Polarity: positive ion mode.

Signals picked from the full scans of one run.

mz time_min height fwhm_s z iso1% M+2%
674.620 17.49 1.5e2 14 - - -
591.542 17.49 1.4e2 16 - - -
585.473 17.49 1.2e2 9 - - -
527.418 17.49 1.1e2 10 - - -
655.544 17.49 1.0e2 7 - - -
569.561 17.49 7.7e1 6 - - -
533.352 17.49 6.9e1 5 - - -
833.211 17.49 6.7e1 24 - - -
717.539 17.49 6.5e1 4 - - -
719.518 17.49 5.4e1 6 - - -
630.458 17.49 5.4e1 5 - - -
716.540 17.49 5.2e1 4 - - -
382.331 17.49 4.7e1 5 - - -
670.581 17.50 1.6e2 7 - - -
645.485 17.50 1.3e2 5 - - -
712.599 17.50 1.2e2 8 - - -
688.648 17.50 1.1e2 5 - - -
454.422 17.50 8.6e1 5 - - -
583.471 17.50 8.1e1 4 - - -
397.339 17.50 8.0e1 7 - - -
702.653 17.50 7.8e1 6 - - -
500.396 17.50 6.7e1 8 - - -
720.701 17.50 5.6e1 5 - - -
352.297 17.50 5.5e1 9 - - -
457.333 17.50 5.2e1 6 - - -
763.493 17.50 5.0e1 5 - - -
755.608 17.50 4.9e1 4 - - -
624.612 17.50 1.5e2 19 1 51 -
503.411 17.50 1.2e2 5 - - -
638.631 17.50 1.1e2 6 - - -
497.469 17.50 9.2e1 6 - - -
488.399 17.50 9.2e1 4 - - -
217.101 17.50 8.5e1 9 - - -
555.440 17.50 7.9e1 3 - - -
371.270 17.50 6.9e1 4 - - -
535.470 17.51 1.5e2 5 - - -
485.372 17.51 1.4e2 28 - - -
473.356 17.51 1.2e2 6 - - -
627.524 17.51 1.1e2 13 - - -
411.353 17.51 8.2e1 8 - - -
102.091 17.51 7.3e1 4 - - -
672.494 17.51 6.3e1 7 - - -
569.570 17.51 6.3e1 5 - - -
484.478 17.51 5.8e1 8 - - -
801.604 17.51 4.6e1 5 - - -
595.573 17.52 1.5e2 27 - - -
567.537 17.52 1.4e2 21 - - -
507.441 17.52 1.4e2 11 - - -
581.565 17.52 1.3e2 8 - - -
571.452 17.52 1.3e2 6 - - -
495.445 17.52 1.3e2 16 - - -
690.655 17.52 1.2e2 8 - - -
692.681 17.52 7.6e1 4 - - -
393.311 17.52 7.1e1 7 - - -
381.315 17.52 6.7e1 17 - - -
514.512 17.52 4.7e1 4 - - -
479.418 17.53 1.4e2 21 - - -
672.606 17.53 1.4e2 6 - - -
585.481 17.53 1.2e2 6 - - -
559.470 17.53 1.2e2 16 - - -
610.512 17.53 1.2e2 3 - - -
543.431 17.53 1.1e2 7 - - -
459.335 17.53 1.0e2 18 - - -
666.655 17.53 9.3e1 6 - - -
429.306 17.53 9.1e1 8 - - -
540.426 17.53 8.7e1 3 - - -
724.622 17.53 8.5e1 9 - - -
422.361 17.53 7.9e1 8 - - -
716.671 17.53 6.2e1 4 - - -
527.524 17.53 6.2e1 7 - - -
788.582 17.53 6.0e1 7 - - -
471.344 17.53 5.4e1 3 - - -
705.500 17.53 5.1e1 3 - - -
215.123 17.53 4.9e1 7 - - -
512.397 17.54 1.3e2 20 - - -
366.308 17.54 1.1e2 6 - - -
617.558 17.54 9.8e1 8 - - -
515.413 17.54 9.7e1 11 - - -
436.378 17.54 9.1e1 21 - - -
583.452 17.54 8.7e1 5 - - -
394.339 17.54 8.4e1 7 - - -
832.207 17.54 7.6e1 16 - - -
697.572 17.54 7.4e1 5 - - -
486.377 17.54 7.2e1 6 - - -
541.531 17.54 7.1e1 10 - - -
704.536 17.54 6.9e1 5 - - -
802.597 17.54 5.2e1 3 - - -
558.474 17.55 1.7e2 33 - - -
644.579 17.55 1.6e2 18 1 63 -
593.550 17.55 1.6e2 25 - - -
438.377 17.55 1.4e2 7 - - -
434.374 17.55 9.7e1 3 - - -
425.364 17.55 9.6e1 18 - - -
740.631 17.55 9.2e1 3 - - -
474.387 17.55 8.9e1 7 - - -
420.339 17.55 8.6e1 16 - - -
638.533 17.55 7.4e1 4 - - -
417.304 17.55 7.3e1 13 - - -
483.456 17.55 7.0e1 3 - - -
789.588 17.55 5.8e1 5 - - -
464.405 17.56 1.6e2 37 - - -
603.528 17.56 1.5e2 18 - - -
531.424 17.56 1.4e2 4 - - -
493.430 17.56 1.3e2 6 - - -
688.636 17.56 1.1e2 8 - - -
728.578 17.56 1.1e2 3 - - -
393.306 17.56 7.1e1 12 - - -
597.605 17.56 6.6e1 4 - - -
412.376 17.56 5.8e1 17 - - -
766.657 17.56 5.5e1 8 - - -
553.532 17.56 1.3e2 6 - - -
658.605 17.56 1.2e2 4 - - -
503.418 17.56 1.0e2 5 - - -
453.401 17.56 1.0e2 21 - - -
613.512 17.56 1.0e2 8 - - -
583.573 17.56 9.1e1 7 - - -
448.379 17.56 9.0e1 9 - - -
433.337 17.56 7.0e1 24 - - -
500.400 17.56 6.7e1 5 - - -
757.587 17.56 5.4e1 6 - - -
383.329 17.56 4.9e1 7 - - -
551.509 17.57 1.6e2 16 - - -
676.644 17.57 1.2e2 3 - - -
678.658 17.57 1.1e2 6 - - -
489.398 17.57 1.1e2 3 - - -
568.451 17.57 9.1e1 4 - - -
470.370 17.57 6.2e1 6 - - -
441.407 17.57 5.8e1 7 - - -
723.573 17.57 5.7e1 5 - - -
526.421 17.58 1.6e2 8 - - -
438.382 17.58 1.6e2 15 - - -
490.417 17.58 1.2e2 10 - - -
497.464 17.58 8.3e1 4 - - -
650.628 17.59 1.6e2 15 - - -
474.379 17.59 9.4e1 8 - - -
442.419 17.59 5.5e1 24 - - -
727.609 17.59 5.4e1 5 - - -
354.285 17.59 4.8e1 3 - - -
532.456 17.60 1.7e2 4 - - -
609.588 17.60 1.3e2 4 - - -
690.651 17.60 1.2e2 6 - - -
567.551 17.60 1.2e2 4 - - -
657.552 17.60 1.0e2 6 - - -
672.616 17.60 9.6e1 3 - - -
399.297 17.60 8.0e1 11 - - -
569.563 17.60 6.8e1 15 - - -
402.279 17.60 6.7e1 6 - - -
621.408 17.60 5.5e1 5 - - -
523.834 17.60 4.9e1 7 - - -
691.482 17.60 4.8e1 3 - - -
517.429 17.61 1.0e2 5 - - -
611.595 17.61 8.7e1 7 - - -
555.439 17.61 8.4e1 7 - - -
444.331 17.61 6.5e1 13 - - -
616.436 17.61 6.3e1 6 - - -
635.406 17.61 5.6e1 4 - - -
539.412 17.61 5.5e1 3 - - -
707.468 17.61 5.2e1 4 - - -
489.325 17.61 1.5e2 9 - - -
313.230 17.61 1.1e2 45 - - -
533.350 17.61 1.0e2 8 - - -
781.164 17.61 9.1e1 2 - - -
790.219 17.61 8.4e1 5 - - -
663.446 17.61 7.8e1 7 - - -
425.358 17.61 7.2e1 5 - - -
229.138 17.61 5.7e1 9 - - -
359.230 17.61 5.0e1 5 - - -
273.163 17.62 1.3e2 40 - - -
217.103 17.62 1.2e2 15 - - -
523.483 17.62 1.1e2 4 - - -
313.226 17.62 9.5e1 7 - - -
791.218 17.62 7.2e1 3 1 73 -
102.089 17.62 7.2e1 13 - - -
658.595 17.63 1.3e2 9 - - -
479.412 17.63 1.2e2 2 - - -
498.483 17.63 1.0e2 3 - - -
215.124 17.63 6.3e1 8 - - -
745.568 17.63 6.1e1 6 - - -
549.328 17.63 5.8e1 4 - - -
786.607 17.63 4.7e1 4 - - -
145.986 17.63 4.6e1 7 - - -
605.552 17.64 1.4e2 10 - - -
575.403 17.64 9.2e1 9 - - -
610.501 17.64 8.8e1 6 - - -
702.666 17.64 7.4e1 7 - - -
713.585 17.64 7.1e1 7 - - -
500.400 17.64 6.9e1 6 - - -
751.501 17.64 6.4e1 5 - - -
553.430 17.64 5.8e1 4 - - -
412.378 17.64 5.3e1 4 - - -
457.332 17.64 4.7e1 5 - - -
557.446 17.65 1.4e2 13 - - -
443.323 17.65 1.2e2 13 - - -
429.309 17.65 1.2e2 11 - - -
598.506 17.65 1.2e2 8 - - -
661.613 17.65 1.1e2 18 - - -
461.362 17.65 1.1e2 4 - - -
555.541 17.65 9.1e1 12 - - -
691.490 17.65 6.8e1 5 - - -
473.350 17.66 1.4e2 5 - - -
